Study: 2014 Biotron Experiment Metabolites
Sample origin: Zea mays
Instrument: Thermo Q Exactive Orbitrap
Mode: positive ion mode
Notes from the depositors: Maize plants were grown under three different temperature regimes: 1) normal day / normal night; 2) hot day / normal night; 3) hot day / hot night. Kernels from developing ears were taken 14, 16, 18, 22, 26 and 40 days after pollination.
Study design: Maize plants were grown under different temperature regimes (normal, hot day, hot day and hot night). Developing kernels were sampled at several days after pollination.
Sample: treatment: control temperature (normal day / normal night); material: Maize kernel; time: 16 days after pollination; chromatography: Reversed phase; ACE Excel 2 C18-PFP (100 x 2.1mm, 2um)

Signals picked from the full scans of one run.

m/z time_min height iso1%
179.0479 0.89 1.6e6 9
504.1915 0.89 1.6e6 19
111.0445 0.89 1.4e6 -
187.1071 0.89 1.1e6 -
186.0757 0.89 1.1e6 -
235.1284 0.89 1.0e6 -
594.2215 0.89 9.5e5 -
247.0805 0.89 9.4e5 -
476.1948 0.89 8.1e5 -
521.1642 0.89 7.9e5 -
101.0602 0.89 7.7e5 -
128.0708 0.89 7.5e5 -
218.1130 0.89 7.2e5 -
229.0703 0.89 6.5e5 -
487.1639 0.89 6.2e5 -
684.2531 0.89 4.5e5 -
590.0873 0.89 4.0e5 -
489.1127 0.89 3.7e5 -
157.0493 0.89 3.5e5 -
190.1180 0.89 3.5e5 -
199.0595 0.89 3.3e5 -
192.1228 0.89 3.0e5 -
374.1642 0.89 2.9e5 -
110.0604 0.89 2.9e5 -
503.2075 0.89 2.8e5 -
193.0490 0.89 2.7e5 -
266.1590 0.89 2.7e5 -
203.1023 0.89 2.4e5 -
224.0583 0.89 2.2e5 -
160.0966 0.89 2.1e5 -
158.0810 0.89 2.1e5 -
241.1540 0.89 1.9e5 -
206.1019 0.89 1.8e5 -
524.1634 0.89 1.7e5 -
157.0605 0.89 1.5e5 -
169.0492 0.89 1.4e5 -
666.2426 0.89 1.4e5 -
159.0648 0.90 1.4e6 -
141.0545 0.90 6.9e5 -
177.0754 0.90 4.6e5 -
133.0496 0.90 4.1e5 -
140.9945 0.90 2.8e5 -
139.0389 0.90 2.7e5 -
505.1757 0.90 2.4e5 -
143.0341 0.90 2.3e5 -
142.0863 0.90 2.1e5 -
666.1735 0.90 1.8e5 -
137.0807 0.90 1.8e5 -
119.0705 0.90 1.7e5 -
386.1648 0.90 1.6e5 -
71.0498 0.90 1.5e5 -
603.1517 0.90 1.5e5 -
493.1829 0.90 1.3e5 -
157.1226 0.90 1.2e5 -
119.0608 0.90 1.2e5 -
234.0967 0.90 1.1e5 -
324.0584 0.90 9.7e5 -
225.0153 0.90 9.6e5 -
441.0987 0.90 3.3e5 -
443.1217 0.90 2.1e5 -
143.0703 0.90 2.1e5 -
113.0003 0.90 2.0e5 -
89.0353 0.90 1.9e5 -
614.1793 0.90 1.7e5 -
100.0764 0.90 1.6e5 -
464.1428 0.90 1.2e5 -
156.0654 0.90 1.2e5 -
384.0797 0.90 1.1e5 -
176.0913 0.90 1.1e5 -
566.0770 0.90 9.9e4 -
186.9999 0.91 9.4e5 -
279.0466 0.91 7.4e5 -
119.0163 0.91 4.8e5 -
113.0602 0.91 4.6e5 -
140.0705 0.91 1.9e5 -
136.0426 0.91 1.8e5 -
702.2659 0.91 1.8e5 -
139.0756 0.91 1.4e5 -
478.1598 0.91 1.3e5 -
218.1019 0.91 9.8e4 -
364.9233 0.91 9.8e4 -
124.0396 0.91 3.1e5 -
783.2158 0.91 2.0e5 -
294.0030 0.91 1.6e5 -
104.0349 0.91 1.6e5 -
131.0103 0.91 1.1e5 -
153.0544 0.91 1.0e5 -
497.1473 0.92 2.4e5 -
112.0762 0.92 1.8e5 -
157.0862 0.92 1.5e5 -
599.1754 0.92 1.2e5 -
696.7261 0.92 9.8e4 -
125.0714 0.92 8.9e4 -
103.0508 0.92 2.5e5 -
111.0559 0.92 1.8e5 -
201.0518 0.92 1.4e5 -
622.2160 0.92 1.3e5 -
141.0657 0.92 1.1e5 -
821.1594 0.92 9.8e4 -
125.0348 0.92 8.7e4 -
281.0706 0.93 1.5e6 18
139.5310 0.93 7.8e5 -
282.0781 0.93 4.9e5 -
335.0942 0.93 4.3e5 -
114.0554 0.93 3.7e5 -
115.0759 0.93 3.6e5 -
289.0564 0.93 3.4e5 -
112.0396 0.93 2.2e5 -
141.0913 0.93 1.8e5 -
114.0302 0.93 1.8e5 -
170.0425 0.93 1.7e5 -
263.0871 0.93 1.6e5 -
219.0972 0.93 1.6e5 -
408.0892 0.93 1.5e5 -
257.0606 0.93 1.4e5 -
240.0271 0.93 1.1e5 -
313.1127 0.93 9.3e4 -
140.5389 0.93 2.5e5 -
518.1494 0.93 2.1e5 -
130.5260 0.93 2.0e5 -
453.1361 0.93 1.9e5 -
115.0508 0.93 1.7e5 -
273.0816 0.93 1.6e5 -
113.0461 0.93 1.6e5 -
111.0809 0.93 1.5e5 -
135.0557 0.93 1.4e5 -
196.5469 0.93 1.2e5 -
171.1381 0.93 9.5e4 -
495.0199 0.93 8.6e4 -
238.0376 0.94 7.7e5 -
104.1191 0.94 5.2e5 -
580.1539 0.94 1.2e5 -
112.0623 0.94 1.1e5 -
96.0450 0.94 1.1e5 -
155.0705 0.94 9.7e4 -
97.5342 0.94 9.2e4 -
163.9767 0.94 1.6e5 -
129.0305 0.94 1.3e5 -
148.5364 0.94 1.2e5 -
677.2102 0.94 9.0e4 -
182.0290 0.95 2.8e5 -
119.0818 0.95 2.6e5 -
86.0263 0.95 2.2e5 -
134.9966 0.95 2.1e5 -
82.0271 0.95 2.0e5 -
97.0403 0.95 1.4e5 -
192.0324 0.95 2.8e5 -
116.9863 0.95 2.7e5 -
104.0852 0.95 2.5e5 -
173.0289 0.95 1.4e5 -
72.0452 0.95 1.0e5 -
159.0653 0.96 4.1e5 -
207.0521 0.96 3.9e5 -
525.1660 0.96 3.8e5 57
388.0424 0.96 1.7e5 -
173.9849 0.96 1.5e5 -
94.0658 0.96 1.4e5 -
156.0423 0.96 9.5e4 -
120.0561 0.96 9.0e4 -
541.1404 0.96 9.3e5 32
549.0925 0.96 2.5e5 37
127.0755 0.96 2.2e5 -
354.6095 0.96 1.9e5 65
116.0677 0.96 1.7e5 -
696.2248 0.96 1.7e5 -
117.0680 0.96 1.2e5 -
414.0448 0.96 1.1e5 -
120.0846 0.96 1.0e5 -
388.0912 0.96 9.9e4 -
119.0192 0.96 9.1e4 -
875.2710 0.97 4.0e5 75
712.1992 0.97 3.6e5 63
405.0508 0.97 2.9e5 -
360.1317 0.97 1.9e5 -
567.1516 0.97 1.3e5 -
84.0564 0.97 1.1e5 -
363.0996 0.98 5.0e5 -
104.0960 0.98 4.8e5 -
385.0922 0.98 3.8e5 -
405.0977 0.98 3.0e5 -
243.0453 0.98 2.5e5 -
567.1040 0.98 1.8e5 -
713.2007 0.98 1.6e5 -
368.1129 0.98 1.5e5 -
221.0595 0.98 1.5e5 -
385.0439 0.98 1.4e5 -
118.0504 0.98 1.1e5 -
541.6423 0.98 3.9e5 77
159.0656 0.98 3.8e5 -
526.1669 0.98 1.3e5 -
111.0237 0.98 1.1e5 -
883.2577 0.98 1.1e5 68
104.1360 0.99 4.1e5 -
104.0802 0.99 3.5e5 -
407.0939 0.99 1.2e5 -
136.0351 0.99 1.2e5 -
354.1083 0.99 4.4e5 -
95.0315 0.99 2.1e5 -
191.5405 0.99 1.6e5 -
220.0401 0.99 1.3e5 -
